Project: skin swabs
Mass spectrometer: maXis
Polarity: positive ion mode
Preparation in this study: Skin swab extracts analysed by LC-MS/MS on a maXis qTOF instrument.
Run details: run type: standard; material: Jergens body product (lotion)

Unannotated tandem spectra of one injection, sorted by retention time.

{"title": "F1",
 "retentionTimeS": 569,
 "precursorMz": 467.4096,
 "peaks": {"95.0844": 6, "228.1128": 8, "271.0213": 10, "380.1716": 17, "388.0459": 14, "393.1092": 11, "401.4168": 10, "437.4098": 9, "465.2445": 6, "467.4102": 100}}

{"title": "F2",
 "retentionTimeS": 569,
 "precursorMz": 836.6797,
 "peaks": {"217.0401": 4, "227.1990": 76, "228.1818": 5, "228.2047": 22, "229.2093": 10, "265.2551": 3, "271.2309": 5, "273.2093": 10, "300.0203": 3, "311.2916": 70, "312.3024": 40, "315.2412": 6, "337.1557": 3, "355.3452": 7, "357.0682": 4, "375.0150": 6, "508.3970": 4, "523.3967": 6, "534.8990": 5, "559.4374": 4, "619.2907": 6, "628.2055": 5, "644.3976": 4, "703.7373": 4, "775.1766": 3, "777.3476": 6, "793.2234": 3, "836.6847": 100}}

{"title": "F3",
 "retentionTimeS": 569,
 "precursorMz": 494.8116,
 "peaks": {"82.9786": 29, "141.1606": 27, "193.1199": 29, "207.1375": 27, "207.1558": 36, "218.8635": 47, "233.8242": 22, "237.2088": 10, "289.9118": 16, "290.7896": 36, "318.7920": 34, "319.8415": 26, "337.7948": 32, "363.7909": 64, "383.8365": 10, "389.9135": 22, "408.7904": 65, "419.1847": 37, "426.7899": 21, "452.0562": 45, "458.8252": 37, "469.8177": 32, "470.7970": 36, "472.8032": 19, "489.8091": 48, "490.7995": 100, "492.2717": 31, "492.4883": 22}}

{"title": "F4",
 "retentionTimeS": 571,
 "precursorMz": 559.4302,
 "peaks": {"84.0566": 10, "184.9881": 13, "206.1442": 7, "245.8903": 7, "257.2058": 4, "413.2338": 8, "457.3981": 7, "516.0489": 5, "521.4113": 8, "539.3791": 10, "559.4339": 100}}

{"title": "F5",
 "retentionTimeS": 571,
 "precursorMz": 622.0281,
 "peaks": {"148.0882": 19, "153.0058": 23, "156.9166": 16, "169.9861": 14, "183.9560": 15, "197.0092": 33, "212.1019": 16, "212.9085": 9, "263.0699": 14, "264.1940": 27, "287.9553": 19, "291.9270": 19, "339.1943": 19, "349.9379": 11, "415.1510": 16, "465.4265": 14, "494.8536": 22, "513.6115": 13, "541.0151": 24, "559.4442": 33, "597.9478": 15, "601.3737": 14, "619.3611": 18, "619.4518": 29, "620.3992": 24, "622.0298": 100}}

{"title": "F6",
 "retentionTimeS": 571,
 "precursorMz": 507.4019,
 "peaks": {"82.9904": 23, "98.9842": 35, "100.1186": 17, "102.0625": 13, "113.1327": 100, "125.1399": 20, "127.1432": 19, "183.2110": 17, "229.8593": 11, "262.9490": 16, "293.9472": 15, "313.8044": 13, "318.7914": 14, "327.2806": 4, "357.0364": 13, "381.2042": 26, "401.9801": 11, "447.4172": 5, "450.3740": 19, "451.1957": 13, "451.3521": 14, "463.9565": 12, "467.7940": 9, "503.8271": 13, "504.4015": 18, "505.3283": 17, "507.4016": 46}}

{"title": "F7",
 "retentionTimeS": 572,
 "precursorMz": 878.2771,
 "peaks": {"206.1385": 60, "207.0275": 62, "227.1969": 63, "265.0212": 27, "291.0937": 43, "311.2675": 57, "311.3018": 42, "329.8864": 76, "355.0864": 95, "356.0795": 37, "371.1022": 95, "385.9632": 35, "416.0529": 38, "445.1155": 45, "445.9121": 74, "467.3113": 46, "496.8387": 74, "506.1070": 43, "577.1276": 100, "662.7389": 28, "690.5314": 31, "709.2012": 51, "728.5148": 74, "817.4471": 28, "875.6649": 57, "876.1812": 57, "876.2392": 31, "876.6752": 36}}

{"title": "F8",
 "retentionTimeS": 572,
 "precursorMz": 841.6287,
 "peaks": {"202.0514": 4, "227.2011": 3, "228.1239": 5, "228.2046": 4, "235.2202": 3, "269.0090": 2, "286.0091": 2, "311.2856": 3, "370.9424": 3, "393.1683": 2, "393.3076": 3, "478.0919": 2, "483.3476": 3, "515.4696": 4, "557.3661": 7, "599.1395": 2, "616.9927": 3, "624.2844": 3, "641.4750": 2, "647.9858": 3, "752.2808": 3, "802.1854": 2, "821.6809": 3, "838.1887": 3, "838.6396": 4, "838.6949": 11, "839.1952": 3, "841.6374": 100}}

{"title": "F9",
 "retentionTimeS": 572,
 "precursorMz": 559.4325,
 "peaks": {"119.9533": 17, "120.0891": 18, "228.1211": 24, "228.7837": 13, "231.1235": 8, "279.8998": 11, "281.1153": 12, "299.1230": 12, "305.0125": 24, "465.3940": 11, "519.9199": 10, "557.1959": 20, "557.2419": 3, "559.4383": 100}}

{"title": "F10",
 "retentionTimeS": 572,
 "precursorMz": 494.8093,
 "peaks": {"85.1030": 21, "127.1448": 17, "197.0435": 23, "201.8641": 19, "208.8820": 18, "217.8020": 17, "217.8560": 15, "228.9059": 16, "231.7841": 24, "243.8885": 15, "246.8122": 16, "253.1005": 23, "271.7935": 17, "272.8202": 26, "317.7995": 15, "318.7914": 24, "332.8222": 15, "355.7568": 26, "381.7935": 14, "383.2551": 21, "403.9775": 21, "408.7934": 16, "453.7933": 15, "454.0612": 14, "471.7976": 70, "477.4261": 19, "489.8064": 100, "490.8268": 28}}

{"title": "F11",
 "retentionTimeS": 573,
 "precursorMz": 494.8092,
 "peaks": {"95.0835": 21, "97.0997": 18, "107.0851": 19, "143.9589": 22, "175.9915": 22, "201.8586": 16, "245.0866": 14, "259.7914": 14, "265.2119": 13, "272.8056": 13, "274.8077": 18, "290.7973": 15, "308.7966": 14, "309.8075": 13, "318.7923": 46, "319.8073": 16, "349.0648": 16, "406.8009": 13, "426.8023": 17, "427.8051": 18, "453.7866": 24, "454.8003": 14, "471.7995": 40, "473.9855": 15, "477.4050": 29, "478.4293": 15, "489.3498": 15, "489.8062": 100}}

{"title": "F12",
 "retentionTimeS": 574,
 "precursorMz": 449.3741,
 "peaks": {"98.9843": 100, "115.9680": 9, "140.0084": 6, "180.0506": 6, "183.2152": 12, "189.0018": 10, "211.8924": 12, "223.0636": 6, "228.1170": 10, "228.9088": 7, "270.9647": 4, "305.0568": 9, "384.8423": 9, "401.9406": 10}}

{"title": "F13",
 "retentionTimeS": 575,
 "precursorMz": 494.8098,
 "peaks": {"85.0991": 36, "98.9870": 43, "113.1360": 32, "174.8839": 47, "202.8332": 50, "228.8093": 29, "243.8913": 36, "273.8041": 41, "274.8030": 47, "289.8001": 45, "290.8023": 60, "316.7993": 39, "318.7890": 41, "319.7986": 27, "336.8065": 32, "337.1341": 42, "361.7961": 27, "363.7947": 36, "370.1667": 41, "375.7845": 33, "376.3878": 34, "381.7723": 29, "405.9268": 30, "429.9631": 32, "447.3958": 28, "451.2334": 33, "471.7986": 37, "489.8080": 100}}

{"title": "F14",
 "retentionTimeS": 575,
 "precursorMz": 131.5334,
 "peaks": {"101.0098": 27, "101.0715": 6, "111.0201": 100, "112.0161": 48, "112.8438": 9, "115.9635": 23, "119.1262": 5, "121.9657": 10}}

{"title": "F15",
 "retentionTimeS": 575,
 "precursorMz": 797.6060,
 "peaks": {"215.2124": 1, "216.1125": 1, "217.8995": 2, "228.2097": 2, "290.8264": 1, "298.0418": 1, "312.2943": 3, "342.0122": 2, "397.3403": 1, "422.1146": 2, "471.9507": 1, "521.4707": 1, "535.4930": 1, "559.4349": 2, "631.3102": 1, "645.0025": 1, "663.4677": 1, "698.9128": 1, "717.9968": 2, "745.5283": 2, "745.7209": 2, "752.4551": 1, "758.0594": 1, "767.4724": 1, "793.6611": 1, "795.4849": 2, "795.6245": 1, "797.6112": 100}}

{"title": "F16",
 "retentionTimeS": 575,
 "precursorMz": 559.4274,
 "peaks": {"239.1537": 13, "248.8960": 16, "313.8620": 8, "320.0128": 10, "336.8160": 12, "337.2678": 16, "345.2197": 10, "359.1169": 8, "365.9895": 8, "489.1494": 9, "518.0743": 9, "520.7294": 17, "521.1966": 19, "521.3246": 8, "521.3901": 9, "537.9138": 12, "539.9882": 13, "559.4296": 100}}

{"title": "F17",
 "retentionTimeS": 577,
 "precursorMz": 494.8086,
 "peaks": {"98.9776": 35, "98.9871": 35, "192.0005": 38, "204.1245": 39, "212.2331": 29, "213.9749": 41, "246.8104": 33, "247.8092": 30, "264.0534": 37, "273.7900": 40, "274.8010": 48, "278.8214": 44, "280.8604": 32, "316.7901": 50, "318.7930": 92, "338.2065": 31, "363.7947": 41, "397.8094": 30, "409.7862": 59, "426.8014": 41, "451.8717": 65, "453.7899": 42, "465.7830": 31, "471.2621": 46, "471.7863": 62, "487.8024": 32, "489.8118": 100, "492.4368": 33}}

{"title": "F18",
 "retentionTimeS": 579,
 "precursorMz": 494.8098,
 "peaks": {"98.9863": 20, "155.0268": 24, "157.8659": 26, "183.2193": 24, "190.8717": 21, "201.0473": 23, "218.8669": 30, "222.0234": 23, "243.7880": 21, "245.8304": 23, "256.1155": 19, "262.8669": 23, "265.1889": 19, "290.7970": 23, "291.2299": 18, "291.8032": 20, "307.8029": 18, "316.8017": 32, "318.7969": 52, "366.0858": 20, "381.8124": 41, "389.7671": 20, "406.7919": 21, "426.8015": 22, "452.1295": 20, "471.7937": 87, "489.8093": 100, "493.0063": 23}}

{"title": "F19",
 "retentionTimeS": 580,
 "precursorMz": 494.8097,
 "peaks": {"98.9839": 44, "124.9269": 25, "185.8271": 48, "209.1921": 42, "218.8688": 29, "262.8600": 23, "280.2569": 23, "282.0863": 35, "287.7915": 39, "290.7875": 26, "307.1765": 26, "318.7962": 90, "319.8061": 37, "323.2395": 35, "326.0744": 42, "326.9702": 23, "336.8173": 33, "361.3435": 28, "363.7870": 27, "364.7842": 38, "381.8275": 41, "386.7074": 43, "426.8079": 29, "433.0337": 36, "447.7584": 27, "471.7932": 24, "489.8062": 100, "491.7914": 23}}

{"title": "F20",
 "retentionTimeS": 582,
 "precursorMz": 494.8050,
 "peaks": {"98.9922": 27, "198.9160": 32, "201.8681": 22, "214.8016": 21, "218.8696": 20, "240.2345": 36, "241.0516": 38, "255.2563": 32, "265.2013": 29, "273.7942": 20, "274.7971": 34, "296.8800": 21, "318.7832": 47, "349.1785": 19, "363.7888": 68, "382.8083": 23, "383.7952": 19, "449.3812": 22, "451.4535": 22, "451.7961": 34, "453.7823": 24, "453.8572": 30, "460.9627": 19, "469.7942": 26, "471.8193": 26, "487.8033": 20, "489.8039": 100, "492.4501": 56}}

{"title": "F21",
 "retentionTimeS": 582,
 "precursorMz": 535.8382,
 "peaks": {"98.9850": 54, "217.7944": 18, "225.1264": 19, "229.8066": 36, "273.7917": 32, "274.8128": 25, "284.0414": 18, "290.7954": 18, "300.0248": 18, "316.8022": 24, "318.7917": 79, "319.7999": 31, "363.7905": 57, "379.7984": 24, "397.8080": 20, "408.7880": 75, "409.7858": 30, "426.7975": 27, "431.1293": 21, "444.8048": 27, "449.8173": 27, "469.7716": 20, "471.7893": 45, "477.4038": 68, "489.8145": 100, "490.8179": 25, "491.8066": 23, "516.3505": 18}}

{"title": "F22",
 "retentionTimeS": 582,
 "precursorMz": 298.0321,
 "peaks": {"157.9840": 20, "167.0007": 19, "174.9866": 20, "186.9718": 21, "189.9795": 31, "192.0133": 16, "206.9930": 19, "213.9454": 9, "222.0263": 14, "230.0279": 6, "232.0447": 17, "240.0324": 15, "251.9942": 9, "262.0681": 29, "264.0568": 26, "273.8386": 19, "275.0086": 16, "278.0537": 25, "283.0351": 13, "283.1776": 14, "296.2820": 17, "298.0286": 100}}

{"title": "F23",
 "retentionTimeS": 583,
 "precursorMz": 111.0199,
 "peaks": {"94.8969": 24, "97.0104": 100, "97.9565": 88}}

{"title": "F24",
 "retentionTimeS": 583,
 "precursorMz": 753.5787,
 "peaks": {"222.1918": 4, "298.0309": 4, "314.8376": 5, "324.8898": 6, "336.7914": 5, "409.0080": 4, "462.3953": 4, "470.3139": 4, "492.3339": 3, "496.2617": 6, "509.2484": 2, "570.5121": 5, "622.6260": 6, "625.0604": 4, "668.6453": 3, "673.3531": 3, "679.4575": 3, "690.9521": 2, "694.0431": 3, "707.5435": 5, "712.9862": 3, "715.8717": 3, "727.9903": 5, "735.4726": 3, "737.4798": 4, "750.6356": 3, "751.5724": 7, "753.5812": 100}}

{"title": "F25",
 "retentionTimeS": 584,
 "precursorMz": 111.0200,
 "peaks": {"79.0043": 97, "100.9498": 100, "111.0167": 97}}

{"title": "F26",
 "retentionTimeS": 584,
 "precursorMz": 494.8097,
 "peaks": {"98.9876": 30, "120.9819": 31, "160.9844": 27, "172.8553": 23, "206.1371": 28, "245.7975": 31, "248.7967": 25, "271.7958": 25, "273.7895": 36, "274.8058": 25, "280.0781": 22, "318.7881": 97, "319.8065": 36, "334.8076": 23, "359.7963": 27, "366.7750": 22, "379.7878": 28, "408.7885": 44, "420.7714": 25, "426.8046": 50, "441.8076": 27, "446.9717": 21, "448.3920": 23, "454.7851": 24, "471.7991": 100, "487.8048": 41, "489.8083": 42, "494.8046": 23}}

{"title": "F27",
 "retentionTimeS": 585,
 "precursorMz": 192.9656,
 "peaks": {"108.0826": 5, "151.9409": 100, "152.0591": 29, "152.9369": 52, "169.9476": 37, "170.9481": 24}}

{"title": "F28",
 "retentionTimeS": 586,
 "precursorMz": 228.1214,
 "peaks": {"119.9755": 35, "128.9592": 27, "129.9672": 28, "129.9872": 43, "142.9950": 30, "143.0097": 33, "145.9553": 23, "161.9737": 26, "164.9705": 19, "186.0953": 24, "186.9836": 17, "197.1452": 23, "210.1081": 18, "228.1235": 100}}

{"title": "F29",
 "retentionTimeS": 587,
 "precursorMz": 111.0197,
 "peaks": {"91.0082": 76, "98.0068": 59, "100.0174": 100, "102.0251": 17, "102.8801": 9, "107.1133": 32, "111.0213": 76}}

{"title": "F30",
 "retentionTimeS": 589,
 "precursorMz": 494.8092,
 "peaks": {"89.0607": 30, "98.9903": 26, "119.9708": 30, "183.2092": 18, "206.1287": 18, "225.1282": 22, "253.2181": 20, "258.1347": 27, "273.8024": 18, "291.8002": 19, "301.1408": 20, "318.7923": 68, "319.8264": 24, "351.2692": 30, "361.7962": 19, "363.7838": 39, "364.7886": 21, "377.1697": 22, "407.2456": 21, "411.9466": 21, "414.1739": 20, "424.8250": 25, "426.7996": 20, "451.7793": 21, "469.7979": 26, "471.7924": 54, "489.8063": 100, "489.9102": 21}}

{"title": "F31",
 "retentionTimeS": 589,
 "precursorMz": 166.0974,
 "peaks": {"124.0832": 33, "166.0975": 100}}

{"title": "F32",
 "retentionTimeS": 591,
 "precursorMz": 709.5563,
 "peaks": {"201.0683": 14, "270.9645": 7, "331.2434": 13, "338.3390": 9, "357.0651": 8, "405.7073": 15, "447.2866": 13, "449.0203": 7, "455.3354": 12, "472.6521": 13, "485.2862": 9, "537.4376": 12, "539.3515": 7, "551.3381": 9, "578.5234": 10, "601.9111": 13, "639.2776": 7, "640.2672": 14, "650.2811": 12, "653.1614": 12, "660.6723": 10, "663.4579": 8, "663.5450": 8, "706.1639": 11, "706.4730": 26, "706.5157": 13, "707.5172": 12, "709.5471": 100}}

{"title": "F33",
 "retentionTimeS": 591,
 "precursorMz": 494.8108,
 "peaks": {"95.0855": 51, "99.0181": 37, "127.1483": 25, "201.8669": 27, "202.8999": 22, "206.1472": 29, "210.9137": 27, "236.2376": 22, "239.2357": 28, "257.0138": 29, "280.8695": 27, "289.7855": 30, "299.7934": 24, "318.7992": 52, "319.7923": 28, "336.7857": 29, "336.9173": 30, "338.1115": 21, "338.3367": 22, "350.3475": 23, "363.7916": 26, "408.7833": 36, "409.7812": 22, "415.8109": 28, "447.3931": 32, "471.7849": 68, "472.7962": 36, "489.8179": 100}}

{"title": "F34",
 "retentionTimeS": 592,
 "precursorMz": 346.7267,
 "peaks": {"99.1212": 16, "115.9635": 25, "156.0157": 26, "156.9872": 28, "167.0342": 15, "183.1738": 100, "186.0112": 24, "186.9926": 28, "191.0073": 19, "191.9645": 20, "204.9951": 20, "211.1852": 29, "211.2056": 21, "212.1043": 19, "212.2087": 22, "213.0077": 28, "215.0381": 36, "219.0209": 27, "225.0908": 17, "233.0466": 16, "239.2365": 41, "240.2374": 22, "262.9014": 42, "282.9114": 28, "313.1837": 17, "315.2075": 20, "322.9089": 22, "331.1526": 27}}

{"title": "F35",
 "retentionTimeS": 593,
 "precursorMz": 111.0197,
 "peaks": {"91.8913": 17, "97.0066": 100, "99.9505": 69, "100.0126": 97, "111.0195": 72}}

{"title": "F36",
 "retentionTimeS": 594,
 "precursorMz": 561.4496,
 "peaks": {"125.0881": 7, "157.9765": 4, "257.2073": 5, "299.7626": 7, "310.3141": 6, "328.8712": 6, "350.9937": 3, "539.0237": 1, "540.7267": 5, "558.4001": 5, "559.1150": 5, "559.4745": 4, "559.5187": 8, "561.4502": 100}}

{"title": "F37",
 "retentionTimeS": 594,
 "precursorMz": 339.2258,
 "peaks": {"109.1013": 10, "158.9557": 11, "160.9916": 10, "163.0093": 14, "183.1720": 100, "184.1183": 17, "188.9995": 18, "192.1761": 17, "194.9606": 11, "197.0080": 12, "201.0481": 14, "205.0054": 10, "214.1042": 12, "233.1536": 15, "237.0948": 9, "241.0335": 14, "245.0285": 10, "247.2601": 15, "257.0636": 9, "262.0595": 9, "265.2562": 45, "294.8730": 11, "298.0204": 11, "304.3095": 11, "331.1425": 42, "332.1467": 12, "337.1187": 10, "337.1898": 18}}

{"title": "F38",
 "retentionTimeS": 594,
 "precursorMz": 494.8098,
 "peaks": {"170.8531": 17, "219.7945": 9, "239.1967": 21, "273.8032": 13, "275.8086": 11, "285.8177": 9, "289.0873": 10, "289.9706": 16, "307.8131": 17, "316.7887": 24, "318.7896": 63, "318.8724": 7, "318.9236": 6, "335.8300": 16, "336.7985": 11, "338.3403": 12, "363.7910": 39, "408.7950": 11, "409.7989": 19, "424.7996": 17, "426.7980": 11, "449.3818": 13, "459.8181": 15, "487.8254": 11, "489.8058": 100, "491.3968": 21, "491.7962": 11, "494.8101": 21}}

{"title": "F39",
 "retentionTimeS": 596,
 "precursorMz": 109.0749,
 "peaks": {"99.0134": 51, "109.0784": 100}}

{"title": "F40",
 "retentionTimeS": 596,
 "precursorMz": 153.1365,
 "peaks": {"110.0750": 3, "111.0690": 4, "111.0936": 6, "135.0731": 5, "153.1391": 100}}

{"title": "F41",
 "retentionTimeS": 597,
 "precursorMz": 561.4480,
 "peaks": {"90.9759": 5, "158.9613": 9, "203.9087": 3, "216.9214": 3, "222.9208": 2, "226.9553": 11, "257.2165": 4, "269.9052": 3, "271.8971": 14, "289.9053": 3, "294.9400": 3, "299.8674": 3, "352.8900": 2, "358.9558": 4, "368.1978": 4, "407.8682": 4, "412.8530": 4, "423.7812": 3, "425.8757": 6, "427.8713": 3, "484.7409": 3, "493.8657": 5, "518.9823": 3, "521.3715": 2, "522.3948": 3, "556.8582": 4, "559.5182": 6, "561.4467": 100}}

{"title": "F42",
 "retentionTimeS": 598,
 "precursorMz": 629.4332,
 "peaks": {"90.9791": 14, "158.9598": 17, "221.9204": 13, "226.9496": 71, "259.2227": 14, "262.8733": 16, "272.8926": 13, "275.8687": 11, "289.8966": 16, "298.8200": 10, "327.2335": 17, "327.8363": 17, "357.1534": 23, "362.9240": 16, "367.1050": 15, "411.8100": 18, "461.2446": 23, "484.2259": 10, "500.0419": 12, "516.7757": 10, "561.4478": 100, "562.4075": 19, "562.4528": 59, "565.1143": 15, "568.7803": 15, "613.7227": 12, "622.9792": 13, "629.4331": 13}}

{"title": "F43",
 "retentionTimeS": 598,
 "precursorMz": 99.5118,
 "peaks": {"76.9322": 16, "78.9996": 50, "83.9388": 23, "86.9397": 21, "88.0052": 89, "89.0039": 25, "92.9492": 24, "93.0022": 28, "96.0070": 22, "97.0085": 100, "97.9539": 19, "98.0059": 13}}

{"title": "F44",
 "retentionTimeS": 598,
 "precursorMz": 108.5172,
 "peaks": {"86.8922": 8, "89.0092": 18, "92.0470": 16, "98.0148": 100, "99.9516": 15}}

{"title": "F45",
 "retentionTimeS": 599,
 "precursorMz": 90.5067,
 "peaks": {"74.9393": 8, "77.9943": 9, "78.9986": 36, "79.9964": 12, "83.0012": 10, "83.9964": 12, "87.0059": 26, "88.0036": 100, "88.0658": 7, "89.0027": 27}}

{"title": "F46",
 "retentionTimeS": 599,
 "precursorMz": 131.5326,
 "peaks": {"97.0118": 10, "99.8975": 4, "108.9605": 11, "109.0124": 10, "111.0208": 100, "112.0178": 16, "112.0322": 15, "113.9618": 22, "113.9792": 10, "114.9643": 3, "115.9637": 9, "116.9445": 7, "117.9597": 10, "118.9641": 9, "119.0120": 11, "120.9652": 34, "120.9832": 8, "121.0324": 14, "121.9556": 3, "121.9714": 8}}

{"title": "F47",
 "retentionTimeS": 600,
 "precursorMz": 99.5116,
 "peaks": {"74.9375": 7, "77.9986": 27, "78.9977": 8, "79.0173": 8, "79.9962": 10, "82.0661": 9, "84.9936": 9, "87.0049": 75, "88.0038": 100, "89.0008": 21, "90.0110": 10, "97.0098": 72, "98.0047": 31}}

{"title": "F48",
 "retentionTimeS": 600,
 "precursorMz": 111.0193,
 "peaks": {"77.9986": 18, "78.9998": 7, "83.9965": 11, "87.0032": 49, "88.0030": 16, "88.9997": 5, "90.0059": 7, "92.0061": 5, "95.9556": 3, "96.0106": 7, "97.0082": 17, "97.0254": 5, "98.0072": 7, "98.9596": 6, "99.0129": 53, "99.9478": 3, "100.0124": 40, "101.0099": 4, "106.0134": 7, "109.0175": 11, "111.0191": 100}}

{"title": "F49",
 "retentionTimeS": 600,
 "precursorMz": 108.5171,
 "peaks": {"82.9957": 23, "86.0061": 29, "87.0042": 94, "89.0115": 8, "89.9595": 6, "98.0142": 100, "99.9475": 13}}

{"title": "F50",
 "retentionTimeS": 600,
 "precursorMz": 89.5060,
 "peaks": {"77.9987": 14, "78.0685": 2, "78.9924": 2, "82.9945": 5, "83.9983": 3, "87.0039": 100, "88.0040": 12}}
